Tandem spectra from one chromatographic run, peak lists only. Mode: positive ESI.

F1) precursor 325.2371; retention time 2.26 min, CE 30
51.004 56
109.065 61
149.024 100

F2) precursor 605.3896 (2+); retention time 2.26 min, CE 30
143.006 12
184.074 43
184.169 18
216.124 48
254.751 12
260.149 13
285.186 14
290.619 12
351.692 14
369.457 14
498.329 32
555.353 15
605.394 100
636.735 14

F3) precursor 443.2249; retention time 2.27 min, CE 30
78.787 70
123.042 100
290.380 66
331.134 99
404.013 63

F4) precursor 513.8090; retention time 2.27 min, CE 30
59.060 46
83.010 40
88.112 63
97.065 50
123.117 74
216.123 100
246.134 66
262.228 40

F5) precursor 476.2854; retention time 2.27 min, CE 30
88.112 100
97.065 99
102.128 93
210.060 76
307.110 96

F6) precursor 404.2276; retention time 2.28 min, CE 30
88.112 100
95.085 34
97.064 48
255.096 37

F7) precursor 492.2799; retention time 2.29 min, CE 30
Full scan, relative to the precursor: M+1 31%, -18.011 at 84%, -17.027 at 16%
64.042 54
88.112 96
97.065 60
121.152 50
134.867 59
277.841 56
363.170 100
388.726 53

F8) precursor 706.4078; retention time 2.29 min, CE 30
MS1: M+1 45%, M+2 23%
184.073 100

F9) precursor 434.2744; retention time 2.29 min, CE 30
58.806 79
88.112 100
134.640 76
233.344 68

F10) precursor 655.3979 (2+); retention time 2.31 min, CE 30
166.159 16
184.073 96
202.108 25
216.123 52
346.148 11
360.165 16
385.273 12
485.294 15
548.334 13
548.842 15
655.398 100
1013.607 10
1126.625 21
1127.636 16

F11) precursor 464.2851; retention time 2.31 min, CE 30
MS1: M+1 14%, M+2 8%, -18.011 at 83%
88.112 97
97.065 82
99.044 100
165.930 91
343.728 80

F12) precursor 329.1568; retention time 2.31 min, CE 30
80.081 72
82.024 82
327.070 81
329.154 100

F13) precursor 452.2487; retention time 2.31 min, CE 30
58.021 27
89.060 36
97.064 33
219.973 32
301.970 37
311.257 100
343.017 31

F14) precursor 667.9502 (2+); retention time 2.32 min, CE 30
166.160 7
184.073 83
202.108 14
284.187 6
302.193 6
375.767 8
385.270 17
476.319 13
517.356 12
567.367 6
667.951 100
868.555 13
1151.734 32
1152.732 16

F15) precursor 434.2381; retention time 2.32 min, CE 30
74.096 50
88.112 100
99.044 70
109.101 53
111.081 49
130.977 48
160.032 45
160.923 42
407.210 54

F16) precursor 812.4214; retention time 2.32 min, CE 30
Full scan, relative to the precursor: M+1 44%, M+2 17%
151.968 16
184.072 100
216.122 89
598.303 42

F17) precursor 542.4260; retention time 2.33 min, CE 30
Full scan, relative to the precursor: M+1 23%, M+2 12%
71.085 38
85.101 100
86.096 34
88.112 33
89.059 56
104.107 34
133.086 68
146.981 94
184.074 53
187.137 29
424.520 30
483.247 40

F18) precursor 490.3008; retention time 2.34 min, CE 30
75.067 28
88.112 100
89.930 30
465.486 27

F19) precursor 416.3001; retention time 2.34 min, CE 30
74.097 38
75.082 35
88.112 99
119.085 100
120.089 55
169.085 41
205.963 40

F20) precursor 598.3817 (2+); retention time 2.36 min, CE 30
246.134 53
284.683 18
334.729 15
375.765 14
378.711 14
378.775 13
476.318 42
598.385 100
868.550 20

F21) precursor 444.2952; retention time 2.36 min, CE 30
57.942 39
88.112 100
102.127 45
112.939 35
127.112 41
273.096 44
295.321 39

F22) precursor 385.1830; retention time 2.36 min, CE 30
88.112 100
97.064 57
109.065 62
109.102 57
111.080 46
123.042 76
127.112 51
179.107 54
230.281 48

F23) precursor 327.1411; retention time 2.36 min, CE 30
88.112 100
170.788 97
246.024 95

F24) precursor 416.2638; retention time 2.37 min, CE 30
59.887 32
63.010 33
88.112 96
119.085 100
120.089 86

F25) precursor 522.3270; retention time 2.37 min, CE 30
76.906 55
88.112 84
184.074 100
264.134 49
383.418 58

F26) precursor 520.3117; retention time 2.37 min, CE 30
104.107 6
184.073 100
216.124 7

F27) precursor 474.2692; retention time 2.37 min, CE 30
59.060 52
88.112 100
99.044 32
363.170 35
431.216 39

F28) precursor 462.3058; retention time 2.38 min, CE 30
59.061 80
82.930 61
88.112 100
97.065 80
123.080 65
185.130 67

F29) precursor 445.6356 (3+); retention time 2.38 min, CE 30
202.108 60
234.179 22
234.678 25
284.188 21
334.727 89
335.231 40
445.637 100
576.369 62
576.873 28
585.373 37
586.377 37
631.592 22
842.424 21
982.347 29

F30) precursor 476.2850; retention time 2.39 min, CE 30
68.069 75
88.112 87
95.086 77
99.043 100
364.174 78

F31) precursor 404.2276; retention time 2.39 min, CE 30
59.060 34
88.112 100
115.076 34
328.861 33

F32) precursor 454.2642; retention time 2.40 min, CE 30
57.070 67
71.086 69
85.101 69
88.112 56
89.060 100
133.086 97
290.743 34
303.268 29
366.876 29
437.353 30

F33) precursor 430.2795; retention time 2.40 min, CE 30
73.914 46
88.112 100
172.842 53
216.123 54

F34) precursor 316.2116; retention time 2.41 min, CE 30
73.936 49
102.091 100
111.044 89
316.208 96

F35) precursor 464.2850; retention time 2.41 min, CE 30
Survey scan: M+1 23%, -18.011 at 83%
88.112 100
99.045 57
113.059 79
242.790 58
392.256 60
406.500 58
438.938 60

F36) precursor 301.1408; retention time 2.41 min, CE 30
58.153 37
301.141 100

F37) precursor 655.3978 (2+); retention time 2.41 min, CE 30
183.284 6
184.074 23
184.170 16
202.108 11
216.123 46
346.150 8
406.751 11
548.340 25
548.837 12
655.398 100
1012.596 7
1106.993 6
1126.635 11
1194.923 6

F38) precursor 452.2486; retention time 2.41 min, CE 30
65.975 53
97.064 58
154.875 69
311.261 100

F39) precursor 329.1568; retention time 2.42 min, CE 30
53.030 63
189.059 67
189.082 61
217.837 62
329.158 100

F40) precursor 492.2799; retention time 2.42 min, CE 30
64.024 36
74.973 37
88.112 56
150.139 36
307.111 39
363.174 100

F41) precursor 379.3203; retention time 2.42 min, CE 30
95.087 56
111.081 58
139.111 66
184.073 100
379.321 76

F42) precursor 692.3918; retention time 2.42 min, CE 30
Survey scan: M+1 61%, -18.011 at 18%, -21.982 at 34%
184.073 100
588.206 4

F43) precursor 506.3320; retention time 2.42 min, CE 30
88.112 100
99.044 55
121.964 32
151.852 30
395.361 29

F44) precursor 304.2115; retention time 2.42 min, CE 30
53.121 91
70.588 90
113.061 100
137.417 86
152.890 94
156.974 93
182.710 93

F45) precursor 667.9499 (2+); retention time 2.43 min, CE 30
184.073 52
202.107 13
284.184 8
375.768 10
385.270 16
476.320 12
517.354 10
517.860 7
667.952 100
768.467 7
868.548 11
869.545 7
1151.735 29
1152.719 16

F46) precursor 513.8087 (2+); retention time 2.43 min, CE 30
123.117 65
184.133 18
202.108 38
216.123 100
246.134 87
284.684 39
285.182 21
391.743 75
406.750 28
407.254 17
485.286 30
513.808 69
699.406 18
729.415 19

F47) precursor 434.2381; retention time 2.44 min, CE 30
74.096 63
75.985 54
88.112 100
97.064 74
121.101 64
299.918 66

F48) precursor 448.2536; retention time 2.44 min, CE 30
62.444 18
76.939 18
83.521 21
88.112 100
175.632 16
215.275 16
344.521 16

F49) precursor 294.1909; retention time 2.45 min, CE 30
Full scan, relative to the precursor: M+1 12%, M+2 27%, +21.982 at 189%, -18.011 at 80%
50.740 67
88.077 71
100.930 79
118.715 68
123.081 100
129.362 73
150.238 67

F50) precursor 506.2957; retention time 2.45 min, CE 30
60.032 60
88.112 100
97.064 90
123.080 72
261.952 57

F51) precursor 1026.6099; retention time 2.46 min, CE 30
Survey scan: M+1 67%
123.117 22
166.160 20
216.123 76
246.133 66
285.182 14
298.200 15
311.195 10
328.212 22
499.302 11
529.311 14
581.384 13
611.391 21
812.490 19
1026.607 100

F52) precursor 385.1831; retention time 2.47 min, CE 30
88.112 100
97.064 62
123.043 81
325.116 53

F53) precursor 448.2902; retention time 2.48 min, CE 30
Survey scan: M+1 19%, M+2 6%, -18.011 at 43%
57.575 19
70.425 18
88.112 100
90.184 17
97.064 34
97.823 17
238.603 19
425.858 18

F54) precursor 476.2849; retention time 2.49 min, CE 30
59.060 74
88.112 100
97.064 66
317.353 58

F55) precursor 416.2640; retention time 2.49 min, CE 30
55.939 46
88.112 100
119.086 98
351.264 41
382.337 40

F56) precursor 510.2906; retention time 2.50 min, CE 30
120.053 65
133.958 67
184.074 100
279.968 74

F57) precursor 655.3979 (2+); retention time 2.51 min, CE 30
175.027 8
184.073 31
202.107 13
216.122 47
284.189 8
285.179 11
334.729 10
360.166 12
406.749 8
447.788 14
548.337 14
548.840 15
655.397 100
1012.606 10

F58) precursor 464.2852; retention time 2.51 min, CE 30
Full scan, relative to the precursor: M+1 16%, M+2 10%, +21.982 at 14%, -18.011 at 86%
61.176 69
61.738 68
69.863 100
150.181 68
150.197 72
398.045 69

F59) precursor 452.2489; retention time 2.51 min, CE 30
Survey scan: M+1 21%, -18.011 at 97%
72.113 79
89.060 100
112.057 82
190.532 83
367.443 85

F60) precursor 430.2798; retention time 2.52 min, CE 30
76.018 35
88.112 100
110.146 29
123.080 33
214.840 30
216.122 41
221.836 31

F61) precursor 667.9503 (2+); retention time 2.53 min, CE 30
166.158 6
184.073 100
202.106 8
385.271 9
406.190 5
467.348 6
476.316 6
517.355 12
667.950 65
850.542 5
868.562 8
1151.732 18
1152.741 12
1292.229 5

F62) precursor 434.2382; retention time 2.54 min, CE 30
55.053 40
88.112 100
97.064 60
99.044 64

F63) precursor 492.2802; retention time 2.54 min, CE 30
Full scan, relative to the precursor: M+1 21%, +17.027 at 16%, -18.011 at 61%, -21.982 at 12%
88.112 66
123.081 100
131.070 61
363.173 100

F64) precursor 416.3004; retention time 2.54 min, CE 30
74.097 35
88.112 100
119.085 85
120.089 57
184.073 35
250.981 30
356.808 35

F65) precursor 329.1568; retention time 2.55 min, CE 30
107.854 44
187.112 100
197.080 53
329.157 63

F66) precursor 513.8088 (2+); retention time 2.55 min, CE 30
126.718 90
133.086 94
182.911 96
229.182 97
273.583 79
279.227 94
383.213 100
471.537 92
1000.052 93

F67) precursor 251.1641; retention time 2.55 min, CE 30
111.905 100

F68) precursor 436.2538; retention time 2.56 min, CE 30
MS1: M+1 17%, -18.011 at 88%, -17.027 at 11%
99.044 100
108.016 76
113.059 92
190.204 96
246.940 75

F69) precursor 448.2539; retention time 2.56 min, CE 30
79.015 19
81.091 19
88.112 100
145.176 16
201.073 19

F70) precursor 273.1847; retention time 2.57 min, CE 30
68.863 12
71.332 11
89.120 10
117.496 11
139.525 10
141.357 10
273.185 100

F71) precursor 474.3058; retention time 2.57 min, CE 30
59.060 55
73.064 50
88.112 93
102.128 100

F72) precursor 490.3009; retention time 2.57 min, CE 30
59.060 44
88.112 100
101.059 33
203.839 35
384.140 36
384.936 33

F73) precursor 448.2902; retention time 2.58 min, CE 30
88.112 100
94.068 18
95.085 16
99.044 18

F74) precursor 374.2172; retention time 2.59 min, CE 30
74.096 41
88.112 100
105.848 38
109.101 32
117.043 34
123.080 45
169.085 31
184.073 64

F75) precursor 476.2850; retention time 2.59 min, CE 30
58.065 34
88.112 100
198.826 42
254.247 42
334.762 44

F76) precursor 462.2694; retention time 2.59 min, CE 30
88.112 100
97.065 59
99.043 62
102.091 53
102.127 44
111.081 41
258.172 49

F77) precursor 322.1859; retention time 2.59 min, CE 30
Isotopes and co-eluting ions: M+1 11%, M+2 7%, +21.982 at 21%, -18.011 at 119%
57.070 82
71.086 100
87.039 60
99.044 72
222.808 51

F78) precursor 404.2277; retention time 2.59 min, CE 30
59.978 27
66.926 30
88.112 100
97.065 26
102.128 34
113.061 27
157.087 26

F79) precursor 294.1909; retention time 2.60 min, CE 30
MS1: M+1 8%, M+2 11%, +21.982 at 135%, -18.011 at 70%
59.766 82
72.823 99
85.481 91
126.440 88
175.099 100
235.672 86

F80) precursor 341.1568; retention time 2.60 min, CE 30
52.961 45
66.051 45
123.029 42
123.042 41
123.081 59
143.851 43
249.077 42
259.059 45
259.091 46
341.160 100

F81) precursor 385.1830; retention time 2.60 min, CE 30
59.060 94
59.089 75
78.871 72
80.043 85
95.085 100
97.065 82
196.792 91

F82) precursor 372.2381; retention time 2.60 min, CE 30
50.907 27
83.086 35
88.112 100
97.101 44
97.972 25
111.117 39
175.149 35

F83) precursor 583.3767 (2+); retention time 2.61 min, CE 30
123.117 32
202.108 20
216.123 69
284.185 12
334.728 14
375.767 16
376.268 10
476.317 29
476.819 15
485.286 14
583.377 100
868.551 23
982.584 26
983.595 14

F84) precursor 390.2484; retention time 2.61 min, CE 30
88.112 100
101.059 49
102.091 74
108.904 44
123.117 71
129.018 45
132.139 47
141.864 52
149.022 58
157.951 44
193.136 52
202.107 81

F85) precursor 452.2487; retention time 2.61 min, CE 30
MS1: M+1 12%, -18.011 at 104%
83.085 69
88.112 71
89.059 100
99.044 97
133.086 80
177.926 67
317.300 64
372.838 66

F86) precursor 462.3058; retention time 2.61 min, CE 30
59.060 51
88.112 100
102.092 44
121.136 33
123.118 39
254.204 33
334.722 38
405.007 32

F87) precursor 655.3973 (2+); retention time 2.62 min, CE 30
184.073 69
184.170 32
202.108 17
216.123 52
356.705 12
360.165 15
397.744 13
406.750 9
407.254 8
548.341 21
548.842 19
605.355 14
655.399 100
1012.583 11

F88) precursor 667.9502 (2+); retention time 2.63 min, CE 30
184.073 19
184.169 18
202.107 9
302.195 6
375.767 9
385.270 9
476.317 16
517.356 21
517.858 12
617.907 8
667.951 100
868.556 11
1151.732 17
1152.734 11

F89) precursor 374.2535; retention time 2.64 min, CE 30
74.097 80
79.982 46
88.112 100
89.936 48
113.059 75
184.073 54

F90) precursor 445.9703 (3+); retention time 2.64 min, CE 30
184.133 25
202.108 35
234.177 29
284.682 23
334.727 100
335.232 37
412.274 24
412.610 25
445.968 69
485.286 30
576.366 34
576.863 20
585.376 60
586.386 20

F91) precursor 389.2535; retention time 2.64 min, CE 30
59.060 73
88.112 62
102.091 97
123.117 100
193.139 43
202.107 71
216.123 50
251.097 39
284.185 49

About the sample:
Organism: Caenorhabditis elegans
Mass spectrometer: Thermo Orbitrap ID-X Tribrid
Genotype: osm-8(dr170) mutant
Medium: NGM plates with OP50, 51 mM NaCl
Method: positive mode lipidomics, C18
Material: whole worms (day 1 adults)
Time: day 1 adult
Run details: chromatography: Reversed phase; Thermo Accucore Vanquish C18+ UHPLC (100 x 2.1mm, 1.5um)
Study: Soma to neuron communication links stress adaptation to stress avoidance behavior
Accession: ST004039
